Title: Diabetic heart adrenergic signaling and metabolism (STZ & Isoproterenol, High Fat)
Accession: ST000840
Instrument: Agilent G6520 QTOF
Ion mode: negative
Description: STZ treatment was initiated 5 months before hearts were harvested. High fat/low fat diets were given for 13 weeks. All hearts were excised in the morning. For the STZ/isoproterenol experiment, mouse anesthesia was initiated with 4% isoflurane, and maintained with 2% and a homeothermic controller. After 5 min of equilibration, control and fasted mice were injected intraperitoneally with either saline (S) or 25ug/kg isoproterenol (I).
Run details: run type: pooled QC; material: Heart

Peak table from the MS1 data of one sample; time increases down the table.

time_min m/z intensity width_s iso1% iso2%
5.97 239.065 2.5e3 74 - -
5.97 198.061 2.1e3 64 - -
5.97 368.345 1.6e3 43 - -
5.97 155.098 1.5e3 26 - -
5.97 117.068 1.0e3 11 - -
5.97 907.550 1.0e3 29 - -
5.97 764.526 8.1e2 50 - -
5.97 991.920 8.1e2 96 - -
6.01 919.589 9.8e2 76 60 -
6.02 217.017 1.0e3 53 - -
6.02 165.082 9.8e2 20 - -
6.02 243.040 8.7e2 5 - -
6.04 253.204 2.1e3 30 - -
6.04 161.036 1.6e3 72 - -
6.04 488.229 1.5e3 51 - -
6.06 221.063 2.2e3 5 - -
6.06 57.031 9.3e2 31 - -
6.06 803.538 8.9e2 77 - -
6.07 893.564 3.1e3 23 57 -
6.09 160.089 1.6e3 44 - -
6.09 221.106 1.1e3 28 - -
6.09 197.065 9.6e2 19 - -
6.14 311.209 1.8e3 25 - -
6.16 285.087 2.6e3 143 - -
6.16 734.482 8.1e2 20 - -
6.17 208.058 1.2e3 40 - -
6.17 750.511 1.1e3 6 - -
6.17 558.444 9.0e2 45 - -
6.17 616.449 9.0e2 52 56 -
6.17 359.105 8.9e2 55 - -
6.17 877.560 8.6e2 9 - -
6.19 249.133 2.7e3 40 - -
6.19 141.008 1.1e3 60 - -
6.19 204.028 8.3e2 22 - -
6.19 256.074 8.2e2 19 - -
6.19 292.157 8.1e2 7 - -
6.21 858.495 9.9e2 17 - -
6.21 1009.980 8.5e2 68 - -
6.22 110.970 1.7e3 21 - -
6.24 101.018 1.8e3 50 - -
